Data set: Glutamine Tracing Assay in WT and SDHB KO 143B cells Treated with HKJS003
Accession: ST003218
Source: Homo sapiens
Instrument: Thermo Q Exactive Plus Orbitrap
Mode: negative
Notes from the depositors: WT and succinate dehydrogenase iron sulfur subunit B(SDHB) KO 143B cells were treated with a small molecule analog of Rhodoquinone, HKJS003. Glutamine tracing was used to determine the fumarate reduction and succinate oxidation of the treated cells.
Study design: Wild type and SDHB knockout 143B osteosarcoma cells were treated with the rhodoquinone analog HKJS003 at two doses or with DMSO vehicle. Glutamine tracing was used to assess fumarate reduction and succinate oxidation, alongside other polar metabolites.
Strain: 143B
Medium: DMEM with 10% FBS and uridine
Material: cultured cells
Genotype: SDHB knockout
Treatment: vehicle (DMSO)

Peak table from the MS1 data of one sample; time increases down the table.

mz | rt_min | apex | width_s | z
191.093 | 9.50 | 1.7e5 | 12 | -
243.100 | 9.50 | 1.6e5 | 4 | -
176.082 | 9.50 | 1.6e5 | 6 | -
98.035 | 9.50 | 1.6e5 | 12 | -
203.093 | 9.50 | 1.6e5 | 32 | -
140.045 | 9.50 | 1.6e5 | 29 | -
162.078 | 9.50 | 1.6e5 | 22 | -
204.089 | 9.50 | 1.5e5 | 22 | -
142.040 | 9.50 | 1.5e5 | 13 | -
158.071 | 9.50 | 1.5e5 | 20 | -
155.035 | 9.50 | 1.5e5 | 12 | -
237.089 | 9.50 | 1.5e5 | 5 | -
199.062 | 9.50 | 1.5e5 | 10 | -
164.082 | 9.50 | 1.4e5 | 26 | -
241.084 | 9.50 | 1.4e5 | 5 | -
199.073 | 9.50 | 1.4e5 | 10 | -
230.105 | 9.50 | 1.4e5 | 13 | -
203.057 | 9.50 | 1.4e5 | 16 | -
89.013 | 9.50 | 1.3e5 | 16 | -
158.035 | 9.50 | 1.2e5 | 20 | -
177.041 | 9.50 | 1.2e5 | 10 | -
162.030 | 9.50 | 1.2e5 | 10 | -
116.034 | 9.50 | 1.2e5 | 52 | -
239.105 | 9.50 | 1.2e5 | 6 | -
185.046 | 9.50 | 1.2e5 | 10 | -
232.084 | 9.50 | 1.2e5 | 3 | -
226.073 | 9.50 | 1.1e5 | 5 | -
240.089 | 9.50 | 1.1e5 | 5 | -
255.100 | 9.50 | 1.1e5 | 13 | -
223.074 | 9.50 | 1.1e5 | 9 | -
218.104 | 9.50 | 1.1e5 | 10 | -
127.014 | 9.50 | 1.1e5 | 23 | -
188.093 | 9.50 | 1.1e5 | 25 | -
218.068 | 9.50 | 1.0e5 | 16 | -
217.073 | 9.50 | 1.0e5 | 17 | -
230.068 | 9.50 | 1.0e5 | 5 | -
251.105 | 9.50 | 1.0e5 | 3 | -
165.040 | 9.50 | 9.6e4 | 42 | -
117.045 | 9.50 | 9.6e4 | 9 | -
190.062 | 9.50 | 9.5e4 | 7 | -
141.066 | 9.50 | 9.3e4 | 12 | -
219.088 | 9.50 | 8.9e4 | 12 | -
227.105 | 9.50 | 8.8e4 | 4 | -
207.088 | 9.50 | 8.7e4 | 14 | -
201.089 | 9.50 | 8.6e4 | 10 | -
220.084 | 9.50 | 8.5e4 | 8 | -
246.100 | 9.50 | 7.8e4 | 6 | -
189.041 | 9.50 | 7.6e4 | 6 | -
155.045 | 9.50 | 7.5e4 | 9 | -
115.050 | 9.50 | 7.3e4 | 30 | -
185.057 | 9.50 | 7.3e4 | 7 | -
282.111 | 9.50 | 7.0e4 | 4 | -
278.116 | 9.50 | 6.9e4 | 4 | -
197.083 | 9.50 | 6.8e4 | 7 | -
174.041 | 9.50 | 6.8e4 | 10 | -
266.116 | 9.50 | 6.6e4 | 6 | -
259.095 | 9.50 | 6.5e4 | 6 | -
236.953 | 9.50 | 6.3e4 | 7 | -
163.050 | 9.50 | 6.3e4 | 6 | -
226.085 | 9.50 | 6.1e4 | 6 | -
222.078 | 9.50 | 5.9e4 | 12 | -
258.100 | 9.50 | 5.9e4 | 7 | -
199.098 | 9.50 | 5.8e4 | 10 | -
240.100 | 9.50 | 5.8e4 | 4 | -
229.073 | 9.50 | 5.7e4 | 4 | -
271.095 | 9.50 | 5.5e4 | 6 | -
153.066 | 9.50 | 5.2e4 | 9 | -
231.089 | 9.50 | 5.2e4 | 10 | -
270.111 | 9.50 | 5.1e4 | 4 | -
373.102 | 9.50 | 5.1e4 | 6 | -
328.938 | 9.51 | 2.6e5 | 4 | 1
274.873 | 9.51 | 1.8e5 | 4 | -
224.094 | 9.51 | 9.4e4 | 6 | -
252.924 | 9.51 | 7.2e4 | 5 | -
234.914 | 9.51 | 6.6e4 | 5 | -
269.116 | 9.51 | 6.5e4 | 6 | -
227.068 | 9.51 | 6.4e4 | 9 | -
249.089 | 9.51 | 5.5e4 | 6 | -
239.069 | 9.51 | 5.3e4 | 6 | -
94.003 | 9.53 | 2.7e5 | 7 | -
76.003 | 9.53 | 1.7e5 | 7 | -
132.019 | 9.53 | 1.7e5 | 7 | -
198.917 | 9.53 | 1.7e5 | 30 | -
115.014 | 9.53 | 1.1e5 | 19 | -
215.093 | 9.53 | 9.5e4 | 16 | -
153.030 | 9.53 | 8.5e4 | 22 | -
356.862 | 9.53 | 6.7e4 | 6 | -
150.001 | 9.53 | 5.0e4 | 6 | -
358.948 | 9.53 | 8.9e4 | 6 | -
454.839 | 9.53 | 7.9e4 | 9 | -
314.880 | 9.53 | 7.6e4 | 6 | -
432.985 | 9.53 | 6.0e4 | 4 | -
326.989 | 9.55 | 2.8e5 | 7 | -
133.991 | 9.55 | 1.6e5 | 116 | -
296.820 | 9.55 | 8.3e4 | 4 | -
144.110 | 9.55 | 8.0e4 | 23 | -
532.843 | 9.55 | 5.5e4 | 24 | -
475.990 | 9.56 | 8.8e4 | 17 | -
534.805 | 9.58 | 1.1e5 | 22 | -
182.963 | 9.58 | 1.0e5 | 59 | -
97.028 | 9.58 | 6.5e4 | 6 | -
246.073 | 9.58 | 5.0e4 | 12 | -
96.965 | 9.60 | 2.5e5 | 7 | -
133.007 | 9.60 | 2.0e5 | 6 | -
96.959 | 9.60 | 1.7e5 | 10 | -
287.995 | 9.60 | 1.2e5 | 10 | -
72.016 | 9.60 | 1.1e5 | 9 | -
96.964 | 9.60 | 1.0e5 | 7 | -
84.019 | 9.60 | 9.1e4 | 9 | -
97.973 | 9.60 | 7.9e4 | 10 | -
246.100 | 9.60 | 6.7e4 | 4 | -
96.955 | 9.60 | 6.6e4 | 6 | -
474.813 | 9.60 | 6.0e4 | 22 | -
99.044 | 9.60 | 6.0e4 | 6 | -
336.062 | 9.60 | 5.8e4 | 10 | -
428.857 | 9.60 | 5.6e4 | 20 | -
98.973 | 9.62 | 3.8e5 | 17 | -
390.901 | 9.62 | 3.7e5 | 16 | -
480.983 | 9.62 | 3.0e5 | 9 | 1
133.018 | 9.62 | 2.7e5 | 10 | -
137.021 | 9.62 | 2.4e5 | 6 | -
280.036 | 9.62 | 1.8e5 | 16 | -
74.998 | 9.62 | 1.7e5 | 13 | -
298.859 | 9.62 | 9.8e4 | 13 | -
137.015 | 9.62 | 9.6e4 | 11 | -
510.860 | 9.62 | 9.6e4 | 16 | -
478.922 | 9.62 | 6.2e4 | 16 | -
207.044 | 9.62 | 5.9e4 | 7 | -
380.945 | 9.62 | 5.0e4 | 13 | -
72.992 | 9.65 | 1.9e5 | 16 | -
78.961 | 9.65 | 1.4e5 | 14 | -
282.045 | 9.65 | 1.2e5 | 8 | -
178.939 | 9.65 | 1.2e5 | 11 | -
73.019 | 9.65 | 1.1e5 | 11 | -
237.980 | 9.65 | 8.4e4 | 4 | -
227.165 | 9.65 | 7.4e4 | 4 | -
276.025 | 9.65 | 6.8e4 | 9 | -
282.052 | 9.65 | 6.0e4 | 9 | -
378.013 | 9.65 | 5.7e4 | 14 | -
398.886 | 9.65 | 5.3e4 | 13 | -
241.012 | 9.65 | 5.2e4 | 7 | -
71.013 | 9.67 | 4.0e5 | 13 | -
319.037 | 9.67 | 3.5e5 | 11 | -
283.049 | 9.67 | 2.2e5 | 9 | -
238.977 | 9.67 | 2.1e5 | 11 | 1
242.990 | 9.67 | 2.1e5 | 11 | -
275.022 | 9.67 | 2.1e5 | 9 | -
196.950 | 9.67 | 2.1e5 | 11 | -
222.057 | 9.67 | 2.0e5 | 9 | -
610.800 | 9.67 | 1.9e5 | 14 | 1
90.026 | 9.67 | 1.9e5 | 14 | -
281.042 | 9.67 | 1.8e5 | 6 | -
436.828 | 9.67 | 1.5e5 | 17 | -
488.878 | 9.67 | 1.5e5 | 12 | -
232.990 | 9.67 | 1.4e5 | 15 | -
278.039 | 9.67 | 1.2e5 | 9 | 1
374.957 | 9.67 | 1.2e5 | 13 | -
278.032 | 9.67 | 1.1e5 | 9 | -
230.991 | 9.67 | 1.0e5 | 9 | -
235.004 | 9.67 | 9.1e4 | 10 | -
277.028 | 9.67 | 8.5e4 | 9 | -
295.989 | 9.67 | 8.1e4 | 11 | -
146.045 | 9.67 | 8.0e4 | 14 | -
240.984 | 9.67 | 7.6e4 | 9 | -
200.986 | 9.67 | 7.6e4 | 10 | -
472.934 | 9.67 | 7.3e4 | 15 | -
586.855 | 9.67 | 7.0e4 | 11 | -
234.985 | 9.67 | 6.5e4 | 12 | -
288.132 | 9.67 | 5.9e4 | 11 | -
270.039 | 9.67 | 5.6e4 | 10 | -
310.090 | 9.67 | 5.3e4 | 4 | -
322.986 | 9.68 | 9.1e4 | 11 | -
241.987 | 9.68 | 5.6e4 | 9 | -
652.757 | 9.68 | 5.5e4 | 16 | -
129.031 | 9.70 | 9.2e4 | 20 | -
241.994 | 9.70 | 6.1e4 | 9 | -
173.117 | 9.70 | 6.0e4 | 7 | -
513.823 | 9.70 | 5.6e4 | 14 | -
376.952 | 9.70 | 5.5e4 | 14 | -
74.992 | 9.70 | 5.3e4 | 6 | -
429.021 | 9.70 | 7.5e4 | 14 | -
96.972 | 9.72 | 2.9e5 | 13 | -
276.980 | 9.72 | 2.7e5 | 13 | -
117.019 | 9.72 | 1.4e5 | 6 | -
118.950 | 9.72 | 1.4e5 | 80 | -
158.035 | 9.72 | 1.2e5 | 25 | -
316.869 | 9.72 | 1.2e5 | 15 | -
412.870 | 9.72 | 1.1e5 | 20 | 1
136.949 | 9.72 | 1.1e5 | 74 | -
165.019 | 9.72 | 1.0e5 | 16 | -
149.035 | 9.72 | 1.0e5 | 6 | -
155.035 | 9.72 | 1.0e5 | 9 | -
176.057 | 9.72 | 8.3e4 | 7 | -
172.051 | 9.72 | 8.2e4 | 9 | -
203.057 | 9.72 | 8.1e4 | 7 | -
185.046 | 9.72 | 7.6e4 | 9 | -
238.085 | 9.72 | 7.4e4 | 6 | -
87.039 | 9.72 | 6.3e4 | 6 | -
277.977 | 9.72 | 5.4e4 | 9 | -
256.085 | 9.72 | 5.4e4 | 4 | -
